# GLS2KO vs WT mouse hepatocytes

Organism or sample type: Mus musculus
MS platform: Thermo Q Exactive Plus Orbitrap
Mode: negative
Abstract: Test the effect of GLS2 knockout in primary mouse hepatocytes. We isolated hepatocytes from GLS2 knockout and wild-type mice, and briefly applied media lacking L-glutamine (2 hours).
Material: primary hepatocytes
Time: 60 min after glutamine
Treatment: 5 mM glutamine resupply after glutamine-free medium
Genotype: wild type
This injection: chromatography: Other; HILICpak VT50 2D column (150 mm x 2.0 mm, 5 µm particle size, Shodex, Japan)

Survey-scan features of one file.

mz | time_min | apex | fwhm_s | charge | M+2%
464.8013 | 23.48 | 4.5e4 | 18 | - | -
127.0523 | 23.49 | 1.4e5 | 20 | - | -
370.9138 | 23.49 | 1.2e5 | 17 | - | -
126.8853 | 23.49 | 9.3e4 | 10 | - | -
98.8493 | 23.49 | 3.9e4 | 6 | - | -
126.8590 | 23.51 | 6.1e4 | 4 | - | -
344.8421 | 23.51 | 5.7e4 | 34 | - | -
126.9260 | 23.51 | 5.6e4 | 7 | - | -
126.7600 | 23.52 | 1.5e5 | 6 | - | -
127.6028 | 23.52 | 5.0e4 | 4 | - | -
126.2137 | 23.52 | 4.8e4 | 4 | - | -
126.7593 | 23.58 | 2.4e5 | 9 | - | -
127.0523 | 23.61 | 2.2e5 | 4 | - | -
72.9933 | 23.61 | 1.0e5 | 7 | - | -
126.9253 | 23.61 | 7.3e4 | 9 | - | -
126.9520 | 23.63 | 6.1e4 | 14 | - | -
126.7593 | 23.65 | 2.6e5 | 7 | - | -
246.8645 | 23.65 | 2.4e5 | 38 | - | -
83.0253 | 23.65 | 1.8e5 | 27 | - | -
72.9933 | 23.65 | 1.6e5 | 6 | - | -
98.0251 | 23.65 | 1.1e5 | 83 | - | -
232.9451 | 23.65 | 9.9e4 | 37 | - | -
128.9598 | 23.65 | 8.6e4 | 302 | - | -
366.8243 | 23.65 | 5.4e4 | 32 | - | -
99.0497 | 23.65 | 5.1e4 | 13 | - | -
186.0777 | 23.65 | 4.2e4 | 73 | - | -
126.7600 | 23.70 | 1.9e5 | 5 | - | -
127.0522 | 23.70 | 1.8e5 | 5 | - | -
198.9185 | 23.72 | 7.5e4 | 10 | - | -
143.0353 | 23.72 | 3.9e4 | 10 | - | -
126.8589 | 23.73 | 5.6e4 | 10 | - | -
254.9271 | 23.75 | 8.3e4 | 29 | - | -
294.0369 | 23.75 | 6.5e4 | 38 | - | -
194.9682 | 23.75 | 4.7e4 | 42 | - | -
314.8524 | 23.75 | 4.3e4 | 22 | - | -
159.0111 | 23.75 | 3.9e4 | 36 | - | -
91.0039 | 23.76 | 2.4e5 | 9 | - | -
119.0354 | 23.76 | 1.3e5 | 24 | - | -
72.9933 | 23.76 | 1.3e5 | 10 | - | -
76.0124 | 23.76 | 9.5e4 | 6 | - | -
126.8582 | 23.77 | 5.4e4 | 11 | - | -
160.0620 | 23.82 | 1.7e5 | 22 | 1 | -
76.0123 | 23.82 | 1.3e5 | 19 | - | -
202.0727 | 23.83 | 7.4e4 | 10 | 1 | -
126.9521 | 23.83 | 7.1e4 | 12 | - | -
76.0124 | 23.85 | 7.3e4 | 4 | - | -
126.8840 | 23.85 | 5.5e4 | 5 | - | -
170.0439 | 23.85 | 3.9e4 | 39 | - | -
127.0517 | 23.86 | 1.4e5 | 5 | - | -
126.9243 | 23.89 | 3.8e4 | 4 | - | -
71.0140 | 23.92 | 1.6e5 | 4 | - | -
126.8857 | 23.94 | 8.7e4 | 13 | - | -
126.9260 | 23.94 | 6.7e4 | 6 | - | -
132.9927 | 23.94 | 5.1e4 | 8 | - | -
252.9738 | 23.95 | 1.1e5 | 12 | 1 | -
133.1722 | 23.95 | 9.3e4 | 10 | - | -
133.0366 | 23.95 | 4.8e4 | 9 | - | -
71.0141 | 23.97 | 1.9e5 | 7 | - | -
201.0023 | 23.97 | 7.4e4 | 13 | - | -
274.9557 | 23.97 | 6.3e4 | 14 | - | -
289.0186 | 23.98 | 1.9e5 | 9 | 1 | -
126.9251 | 23.98 | 7.7e4 | 9 | - | -
126.8847 | 23.98 | 4.3e4 | 13 | - | -
126.2139 | 23.98 | 3.8e4 | 5 | - | -
330.0818 | 23.98 | 3.6e4 | 11 | - | -
127.6027 | 24.00 | 4.4e4 | 8 | - | -
222.9843 | 24.01 | 1.3e5 | 14 | - | -
72.9933 | 24.01 | 1.2e5 | 16 | - | -
126.8852 | 24.01 | 8.1e4 | 10 | - | -
217.0167 | 24.01 | 5.3e4 | 10 | - | -
126.2144 | 24.01 | 4.1e4 | 8 | - | -
126.7599 | 24.02 | 1.1e5 | 10 | - | -
75.0752 | 24.02 | 4.7e4 | 4 | - | -
87.0090 | 24.02 | 4.4e4 | 22 | - | -
304.8914 | 24.02 | 3.9e4 | 11 | - | -
132.8576 | 24.04 | 2.6e5 | 6 | - | -
99.0498 | 24.04 | 6.9e4 | 6 | - | -
98.8486 | 24.04 | 6.0e4 | 6 | - | -
74.9425 | 24.04 | 4.1e4 | 6 | - | -
200.9898 | 24.05 | 3.8e4 | 11 | - | -
126.9255 | 24.07 | 6.3e4 | 7 | - | -
78.9593 | 24.08 | 1.4e5 | 9 | - | -
126.9262 | 24.10 | 4.3e4 | 6 | - | -
126.9525 | 24.11 | 5.8e4 | 7 | - | -
126.8855 | 24.11 | 5.6e4 | 4 | - | -
127.0521 | 24.13 | 1.9e5 | 6 | - | -
126.7601 | 24.13 | 1.6e5 | 8 | - | -
127.0521 | 24.16 | 9.1e4 | 4 | - | -
126.8855 | 24.16 | 3.8e4 | 4 | - | -
91.0040 | 24.19 | 2.4e5 | 10 | - | -
323.0298 | 24.22 | 7.1e4 | 16 | - | -
98.8486 | 24.22 | 5.4e4 | 6 | - | -
126.9516 | 24.23 | 6.0e4 | 7 | - | -
126.8585 | 24.26 | 6.2e4 | 8 | - | -
126.5568 | 24.30 | 5.8e4 | 8 | - | -
127.0521 | 24.32 | 2.3e5 | 3 | - | -
126.7600 | 24.32 | 2.1e5 | 9 | - | -
126.9519 | 24.32 | 6.8e4 | 10 | - | -
144.0670 | 24.36 | 2.4e5 | 46 | 1 | -
91.0039 | 24.36 | 2.4e5 | 5 | - | -
